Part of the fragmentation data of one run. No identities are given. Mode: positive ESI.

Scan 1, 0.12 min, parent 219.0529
(54.9854 4)
(56.9640 22)
(71.9484 8)
(98.9703 64)
(116.9790 32)
(133.0917 3)
(134.9883 24)
(153.0018 4)
(158.0007 3)
(158.9876 2)
(159.0192 9)
(159.0428 4)
(161.1240 3)
(176.0105 3)
(176.9951 26)
(177.0318 100)
(195.0045 69)
(195.0413 91)
(200.0472 9)
(203.1295 9)
(209.0548 4)
(217.0586 11)

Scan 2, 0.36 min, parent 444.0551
(114.8923 7)
(136.0095 4)
(160.0335 3)
(162.0477 7)
(162.1115 100)
(176.0048 3)
(176.0117 12)
(176.0665 14)
(176.0821 3)
(182.0661 8)
(220.0362 2)
(220.0665 10)
(221.0191 2)
(278.8918 5)
(280.0850 8)
(331.0436 6)
(331.0616 3)
(331.1746 3)
(347.1113 11)

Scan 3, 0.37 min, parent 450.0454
(112.8965 5)
(120.9631 6)
(136.9384 4)
(160.0406 3)
(162.1118 100)
(162.1319 3)
(164.0298 2)
(166.0860 4)
(169.9864 5)
(176.0100 12)
(176.0426 4)
(176.0645 25)
(186.9990 9)
(198.9744 5)
(200.0835 2)
(202.9691 19)
(203.9720 11)
(208.0118 4)
(220.0581 4)
(221.0170 9)
(270.0050 3)
(278.8989 3)
(279.8978 7)
(279.9103 6)
(280.0909 18)
(284.9705 26)
(285.9736 29)
(286.7640 6)
(293.8948 3)
(299.1430 4)
(331.0418 11)
(331.1746 6)
(383.9715 17)
(384.0753 8)
(411.9648 5)
(443.9116 14)

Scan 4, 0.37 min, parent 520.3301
(114.8905 12)
(162.0550 13)
(162.1113 100)
(166.9519 8)
(176.0078 12)
(176.0666 29)
(177.1089 6)
(182.0605 10)
(186.9948 7)
(188.0013 7)
(191.9821 8)
(192.0357 7)
(202.9690 41)
(203.9736 37)
(211.8793 6)
(221.0241 15)
(243.0842 7)
(268.9930 12)
(270.0002 8)
(270.8235 10)
(278.8918 16)
(280.0939 17)
(284.9735 49)
(285.9777 60)
(331.1707 6)
(331.2029 15)
(336.1200 9)
(339.9661 6)
(340.0038 14)
(340.0871 14)
(389.9848 23)
(413.9682 9)
(443.9249 14)
(449.9781 37)
(503.3041 10)
(520.3270 15)

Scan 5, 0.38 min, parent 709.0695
(136.9394 25)
(166.9496 49)
(218.9417 33)
(234.9168 26)
(260.9266 31)
(268.8293 16)
(270.8283 16)
(276.9011 100)
(284.9712 37)
(285.9733 21)
(292.8756 59)
(294.8710 38)
(300.9459 47)
(316.9195 31)
(330.9550 24)
(332.8934 19)
(346.9299 23)
(424.9331 19)
(440.9049 75)
(448.8120 18)
(449.9828 21)
(480.9250 20)
(506.7627 16)
(510.7717 15)
(510.9382 43)
(512.8689 17)
(522.9055 49)
(526.9100 24)
(552.9140 17)
(604.7413 19)
(604.9075 93)
(605.2325 60)
(608.7425 17)
(608.9122 47)
(609.2975 17)
(610.8450 24)

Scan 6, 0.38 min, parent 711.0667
(136.9391 28)
(202.9690 22)
(218.9421 35)
(234.9161 27)
(268.8295 24)
(276.9012 45)
(284.9709 77)
(292.8737 80)
(294.8719 22)
(300.9447 67)
(316.9193 42)
(332.8911 23)
(382.9471 24)
(414.8988 14)
(432.8388 15)
(440.9080 26)
(448.8100 21)
(448.9761 42)
(456.8796 13)
(464.9494 53)
(510.9327 14)
(512.8731 19)
(514.8435 15)
(522.9119 19)
(530.8105 40)
(530.9800 33)
(546.7873 14)
(546.9531 100)
(554.8536 16)
(604.9111 44)
(605.2332 29)
(608.9080 20)
(610.8470 15)
(612.8146 22)
(612.9778 14)
(628.9588 19)

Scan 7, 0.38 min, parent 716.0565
(136.9400 20)
(202.9689 30)
(218.9418 31)
(234.9154 33)
(268.8302 26)
(268.9970 15)
(276.9009 33)
(284.9715 72)
(292.8754 79)
(294.8702 18)
(300.9449 73)
(316.9182 30)
(318.9182 15)
(332.8940 22)
(366.9755 14)
(382.9503 32)
(432.8354 19)
(440.9089 17)
(448.8072 31)
(448.9762 46)
(456.8774 13)
(464.9521 55)
(514.8743 19)
(522.9083 12)
(530.8119 30)
(530.9819 33)
(538.8762 12)
(546.7894 17)
(546.9542 99)
(554.8587 15)
(604.9117 37)
(605.2334 16)
(612.8306 37)
(710.7892 51)
(710.8214 16)
(710.9579 100)

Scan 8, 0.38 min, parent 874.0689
(218.9421 37)
(234.9205 32)
(268.8295 20)
(276.9009 30)
(284.9711 54)
(292.8756 86)
(294.8742 29)
(300.9460 74)
(316.9181 57)
(318.9157 29)
(332.8897 32)
(382.9482 40)
(440.9081 23)
(448.8074 29)
(448.9775 65)
(456.8860 19)
(464.9458 64)
(496.8926 29)
(512.8704 22)
(514.8356 19)
(530.8138 72)
(530.9758 34)
(546.9536 99)
(554.8538 32)
(604.8984 20)
(605.2364 32)
(608.9215 23)
(610.8455 29)
(612.8032 21)
(612.8575 29)
(694.8555 30)
(708.8677 20)
(710.7913 57)
(710.9632 100)
(715.7947 39)
(775.8516 20)

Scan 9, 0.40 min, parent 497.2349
(136.9404 60)
(218.9429 62)
(234.9169 43)
(294.8731 9)
(300.9466 26)
(316.9205 100)
(332.8938 18)
(398.9224 27)
(414.8965 5)
(453.2088 34)
(458.8803 3)
(497.2343 32)

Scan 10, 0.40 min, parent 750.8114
(112.8955 5)
(136.9392 9)
(218.9417 24)
(234.9166 23)
(276.9012 6)
(278.8991 5)
(292.8744 100)
(294.8741 8)
(300.9466 21)
(308.8496 17)
(316.9192 62)
(332.8914 17)
(374.8759 6)
(390.8501 9)
(398.9220 17)
(414.8947 10)
(442.9050 6)
(453.2072 13)
(456.8790 8)
(458.8756 4)
(472.8549 59)
(480.9280 10)
(488.8271 26)
(496.8977 39)
(497.2344 23)
(540.8782 10)
(541.2568 36)
(554.8582 17)
(562.9235 5)
(570.8304 76)
(578.9021 9)
(586.7973 8)
(594.8810 10)
(652.8309 13)
(668.8072 31)
(750.8125 39)

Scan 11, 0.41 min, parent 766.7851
(136.9407 9)
(218.9411 18)
(234.9151 25)
(276.9003 7)
(292.8745 100)
(294.8703 5)
(300.9450 15)
(308.8484 23)
(316.9173 55)
(332.8925 19)
(390.8499 12)
(398.9215 11)
(414.8970 12)
(453.2100 6)
(456.8796 9)
(472.8533 53)
(480.9254 10)
(488.8293 32)
(496.8964 29)
(497.2341 19)
(512.8691 11)
(540.8869 7)
(541.2576 22)
(554.8573 19)
(570.8300 80)
(578.9013 14)
(586.8026 24)
(594.8748 11)
(652.8278 20)
(660.9031 4)
(668.8044 37)
(668.9625 4)
(676.8796 5)
(750.8090 39)
(758.8797 4)
(766.7828 38)

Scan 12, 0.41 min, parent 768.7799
(136.9397 9)
(218.9445 16)
(234.9163 32)
(292.8742 100)
(294.8718 22)
(300.9469 19)
(308.8487 25)
(316.9185 64)
(332.8924 27)
(390.8512 14)
(398.9209 19)
(414.8944 19)
(456.8803 8)
(472.8565 58)
(474.8533 13)
(480.9207 13)
(488.8268 40)
(490.8281 14)
(496.8965 28)
(497.2411 12)
(512.8720 13)
(541.2590 15)
(554.8575 15)
(562.9271 9)
(570.8297 83)
(572.8322 24)
(586.8036 34)
(588.7998 19)
(594.8792 13)
(652.8304 12)
(668.8064 46)
(670.8019 15)
(750.8113 37)
(750.9630 10)
(766.7859 39)
(768.7844 33)

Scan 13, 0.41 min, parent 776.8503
(218.9426 23)
(234.9159 25)
(236.9151 14)
(292.8744 44)
(294.8718 19)
(300.9452 22)
(308.8491 15)
(316.9180 68)
(318.9185 41)
(332.8908 22)
(334.8905 21)
(398.9207 21)
(414.8912 19)
(416.8933 18)
(472.8539 28)
(480.9249 17)
(482.9224 15)
(488.8304 20)
(490.8308 18)
(496.8969 38)
(498.8969 43)
(514.8706 14)
(570.8315 41)
(572.8288 19)
(578.9019 20)
(580.8971 32)
(586.8010 22)
(588.8011 16)
(594.8781 27)
(596.8715 56)
(668.8033 15)
(678.8738 28)
(750.8090 15)
(766.7804 23)
(768.7807 26)
(776.8527 100)

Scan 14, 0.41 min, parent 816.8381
(218.9417 31)
(220.9416 14)
(234.9169 33)
(292.8764 38)
(294.8730 14)
(300.9449 36)
(302.9467 14)
(316.9189 83)
(318.9177 53)
(332.8919 19)
(334.8918 18)
(398.9218 30)
(400.9193 13)
(414.8990 18)
(416.8904 20)
(472.8532 23)
(480.9217 20)
(482.9246 16)
(496.8986 42)
(498.8985 46)
(514.8698 21)
(554.8548 15)
(570.8317 34)
(578.9012 30)
(580.8984 31)
(586.8083 20)
(594.8765 27)
(596.8727 63)
(668.8077 16)
(678.8785 30)
(718.8633 15)
(750.8008 14)
(766.7863 17)
(768.7753 17)
(776.8514 100)
(816.8379 37)

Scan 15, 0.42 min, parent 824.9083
(218.9428 29)
(234.9163 32)
(292.8740 33)
(300.9448 58)
(316.9200 79)
(318.9172 34)
(332.8918 29)
(334.8904 19)
(382.9464 17)
(398.9205 27)
(414.8929 18)
(456.8824 15)
(464.9495 24)
(472.8553 19)
(480.9245 47)
(496.8994 40)
(498.8961 32)
(514.8716 22)
(546.9524 20)
(554.8610 18)
(562.9245 44)
(570.8283 16)
(578.8992 26)
(580.8972 25)
(594.8744 21)
(596.8738 41)
(628.8190 17)
(644.9271 26)
(660.9003 19)
(678.8734 24)
(726.9321 18)
(766.7802 19)
(768.7900 20)
(776.8564 65)
(816.8399 30)
(824.9075 100)

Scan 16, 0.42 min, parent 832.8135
(218.9418 33)
(234.9162 42)
(292.8748 56)
(300.9459 85)
(316.9183 97)
(318.9193 34)
(332.8913 49)
(382.9448 26)
(398.9233 27)
(456.8792 25)
(464.9513 60)
(472.8553 23)
(480.9229 68)
(496.8949 42)
(498.8983 30)
(528.8548 23)
(538.8799 23)
(546.9513 31)
(554.8545 44)
(562.9277 55)
(570.8342 26)
(578.9001 35)
(580.8976 26)
(594.8768 25)
(596.8778 45)
(636.8607 26)
(644.9278 42)
(652.8352 25)
(660.9058 35)
(676.8785 30)
(678.8785 33)
(726.9305 31)
(776.8521 57)
(816.8470 29)
(824.9064 100)
(832.8132 68)

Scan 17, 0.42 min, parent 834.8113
(218.9414 33)
(234.9168 25)
(292.8748 73)
(294.8717 29)
(300.9469 73)
(316.9192 86)
(332.8925 36)
(398.9194 30)
(456.8798 39)
(464.9471 33)
(472.8522 32)
(480.9265 56)
(496.8963 41)
(498.8940 23)
(546.9570 34)
(554.8552 46)
(556.8538 22)
(562.9268 57)
(570.8254 38)
(578.8973 39)
(594.8785 22)
(596.8710 33)
(638.8612 25)
(644.9285 34)
(652.8361 35)
(660.9070 22)
(676.8748 24)
(678.8724 26)
(734.8397 36)
(736.8324 25)
(766.7770 23)
(776.8541 49)
(816.8354 30)
(824.9125 100)
(832.8104 82)
(834.8011 47)

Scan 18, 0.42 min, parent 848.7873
(218.9447 33)
(234.9161 30)
(292.8748 100)
(294.8737 41)
(300.9440 58)
(316.9180 92)
(332.8934 46)
(392.9006 31)
(414.8962 43)
(456.8817 35)
(464.9546 35)
(472.8515 76)
(480.9234 57)
(496.8999 58)
(498.8991 35)
(538.8854 30)
(546.9495 32)
(554.8583 77)
(556.8594 28)
(562.9250 40)
(570.8292 53)
(578.9041 42)
(594.8808 36)
(612.8450 28)
(644.9316 34)
(652.8285 39)
(668.8027 31)
(734.8337 34)
(750.8096 40)
(768.7756 41)
(776.8530 42)
(824.9045 66)
(832.8073 30)
(832.8311 28)
(834.8116 39)
(848.7828 92)

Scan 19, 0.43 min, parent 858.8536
(234.9166 30)
(292.8753 72)
(300.9457 38)
(316.9198 81)
(318.9191 34)
(332.8906 32)
(334.8907 20)
(398.9225 30)
(472.8555 36)
(474.8606 20)
(480.9264 53)
(482.9222 28)
(496.8976 32)
(498.8962 35)
(512.8730 20)
(554.8537 36)
(556.8525 25)
(562.9281 34)
(570.8270 37)
(578.8991 49)
(580.9008 50)
(594.8787 20)
(596.8702 40)
(628.8258 19)
(678.8735 39)
(726.9396 24)
(750.8101 38)
(760.8750 35)
(768.7802 20)
(776.8471 24)
(816.8381 18)
(824.9095 63)
(832.8145 44)
(834.8107 48)
(848.7816 42)
(858.8585 100)

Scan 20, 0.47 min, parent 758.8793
(138.9402 8)
(176.8733 14)
(218.9433 51)
(234.9149 31)
(274.9075 8)
(283.0493 22)
(300.9465 64)
(316.9209 87)
(317.0808 14)
(318.9210 29)
(332.8921 33)
(340.8810 11)
(363.0501 9)
(398.9189 35)
(414.8981 25)
(425.1341 100)
(463.0244 16)
(464.9354 9)
(480.9245 74)
(496.8976 30)
(498.8962 27)
(512.8755 24)
(562.9249 23)
(578.9012 89)
(579.1971 8)
(596.8459 10)
(596.8742 17)
(610.8621 25)
(610.8954 8)
(618.8677 18)
(660.9079 26)
(661.1679 8)
(661.3286 8)
(676.8640 36)
(679.2031 19)
(758.8764 18)

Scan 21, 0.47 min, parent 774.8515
(136.9410 13)
(176.8740 16)
(218.9412 44)
(234.9147 18)
(283.0486 29)
(285.0440 19)
(300.9477 45)
(316.9199 100)
(318.9219 15)
(332.8954 40)
(340.8796 15)
(356.8497 7)
(382.9442 12)
(398.9241 34)
(414.8967 12)
(425.1322 86)
(426.1367 14)
(480.9247 70)
(481.0026 16)
(496.8967 38)
(512.8671 28)
(528.8608 8)
(562.9283 37)
(578.8981 75)
(594.8771 13)
(597.0425 16)
(610.8397 11)
(610.8676 13)
(618.8334 7)
(660.9029 33)
(676.7879 7)
(676.8830 46)
(679.2031 9)
(758.8683 19)
(758.9230 8)
(759.3903 11)

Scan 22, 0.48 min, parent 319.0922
(136.9391 56)
(138.9380 80)
(138.9946 4)
(176.8726 6)
(218.9431 2)
(220.9000 7)
(220.9393 14)
(221.0370 9)
(222.8994 4)
(227.1770 6)
(236.9103 3)
(236.9201 3)
(236.9361 5)
(319.0943 100)

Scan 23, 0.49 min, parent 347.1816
(136.9391 19)
(138.9381 33)
(142.1064 2)
(160.0562 2)
(166.9494 9)
(176.8753 4)
(180.9655 2)
(218.9434 15)
(220.9414 22)
(221.0385 3)
(236.9140 4)
(249.0155 4)
(274.9116 12)
(277.0544 5)
(303.0328 7)
(318.9214 10)
(319.0687 4)
(319.0948 100)
(319.1431 10)
(319.1838 9)
(319.2238 7)
(347.1824 75)

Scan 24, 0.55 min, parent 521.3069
(175.1319 3)
(233.1730 2)
(249.1831 1)
(281.1390 1)
(291.2178 2)
(387.1784 3)
(397.2003 1)
(411.3147 1)
(415.2099 18)
(425.1358 1)
(429.3319 2)
(432.2339 6)
(439.1945 1)
(445.2317 15)
(445.2737 1)
(445.2939 1)
(447.3446 2)
(465.3559 2)
(483.3515 19)
(500.1778 1)
(500.2911 1)
(500.3761 29)
(521.3071 100)

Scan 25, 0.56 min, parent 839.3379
(425.1360 42)
(453.1663 100)
(839.3398 18)

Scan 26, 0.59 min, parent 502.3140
(88.1134 74)
(415.2092 19)
(453.1660 2)
(460.2662 27)
(473.2618 60)
(502.3138 100)

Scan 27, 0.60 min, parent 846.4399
(119.0857 13)
(135.0804 4)
(281.1379 11)
(295.1169 3)
(397.1997 2)
(415.2094 100)
(432.2360 59)
(502.3134 4)
(846.4384 40)

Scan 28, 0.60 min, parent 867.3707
(415.2095 3)
(451.7205 5)
(453.1646 100)
(454.0571 11)
(454.0777 6)
(454.2434 7)
(454.3779 10)
(454.4088 10)
(454.5536 26)
(454.7198 18)
(454.8793 14)
(455.0561 9)
(867.3655 41)

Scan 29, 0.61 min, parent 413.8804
(115.0537 5)
(135.0434 16)
(143.0485 15)
(151.0979 5)
(159.0420 3)
(171.0433 12)
(173.0603 8)
(201.0541 74)
(251.2008 2)
(286.1427 100)

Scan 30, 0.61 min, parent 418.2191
(119.0860 21)
(120.0905 25)
(121.0912 11)
(135.0450 6)
(143.0490 12)
(159.0414 5)
(171.0426 21)
(173.0597 6)
(189.0565 4)
(201.0542 82)
(285.2468 3)
(286.1437 100)
(418.2159 9)

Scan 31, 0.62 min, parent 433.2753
(107.0864 3)
(119.0861 61)
(120.0893 40)
(129.0548 3)
(135.0809 29)
(136.0844 16)
(147.0650 3)
(281.1384 8)
(282.1420 12)
(296.1211 2)
(398.2040 3)
(415.2108 4)
(416.2147 100)

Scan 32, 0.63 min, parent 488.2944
(74.0979 4)
(119.0859 18)
(120.0891 12)
(135.0804 18)
(136.0845 9)
(281.1400 4)
(282.1417 6)
(398.2048 2)
(415.2138 3)
(416.2143 100)
(433.2405 10)
(488.3006 6)

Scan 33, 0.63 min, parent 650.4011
(119.0849 6)
(135.0810 3)
(219.1737 56)
(281.1352 5)
(282.1412 6)
(398.2032 3)
(415.2091 11)
(416.2156 100)
(433.2416 13)
(488.2976 17)
(650.4045 52)

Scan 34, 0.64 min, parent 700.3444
(201.0538 4)
(219.1738 36)
(286.1437 100)
(415.2097 10)
(416.2141 37)
(433.2381 4)
(453.1680 5)
(454.1692 7)
(488.2993 6)
(650.4030 43)
(700.3489 4)

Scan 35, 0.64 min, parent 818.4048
(119.0856 17)
(135.0799 5)
(201.0545 4)
(219.1730 8)
(281.1379 7)
(286.1439 87)
(387.1813 18)
(404.2074 11)
(415.2110 100)
(416.2155 19)
(432.2372 57)
(433.2407 2)
(453.1635 6)
(454.1702 9)
(488.3014 5)
(650.4044 24)
(700.3497 4)
(818.4152 19)

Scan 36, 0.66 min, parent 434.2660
(119.0858 37)
(120.0890 24)
(121.0922 6)
(135.0804 15)
(136.0837 10)
(137.0860 3)
(282.1418 4)
(283.1434 5)
(416.2133 2)
(417.2173 100)

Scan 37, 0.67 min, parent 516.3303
(102.1283 28)
(119.0847 3)
(120.0896 2)
(135.0807 4)
(136.0837 3)
(282.1408 3)
(283.1433 5)
(416.2145 3)
(417.2163 100)
(434.2433 14)
(516.3295 31)

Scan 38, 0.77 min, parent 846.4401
(119.0858 9)
(135.0803 3)
(281.1380 7)
(415.2098 100)
(432.2371 43)
(460.2682 3)
(846.4397 19)

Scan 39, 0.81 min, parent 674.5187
(175.1321 7)
(233.1739 5)
(291.2154 3)
(437.1923 100)
(614.1783 5)
(657.4753 21)

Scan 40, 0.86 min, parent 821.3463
(257.0562 3)
(313.1197 35)
(369.1822 40)
(386.2088 5)
(407.1400 13)
(407.1820 34)
(429.2431 2)
(437.1924 51)
(453.1669 100)

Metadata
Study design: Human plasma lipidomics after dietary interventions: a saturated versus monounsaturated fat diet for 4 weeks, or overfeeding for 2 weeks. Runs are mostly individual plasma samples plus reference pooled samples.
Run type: pooled QC
Study: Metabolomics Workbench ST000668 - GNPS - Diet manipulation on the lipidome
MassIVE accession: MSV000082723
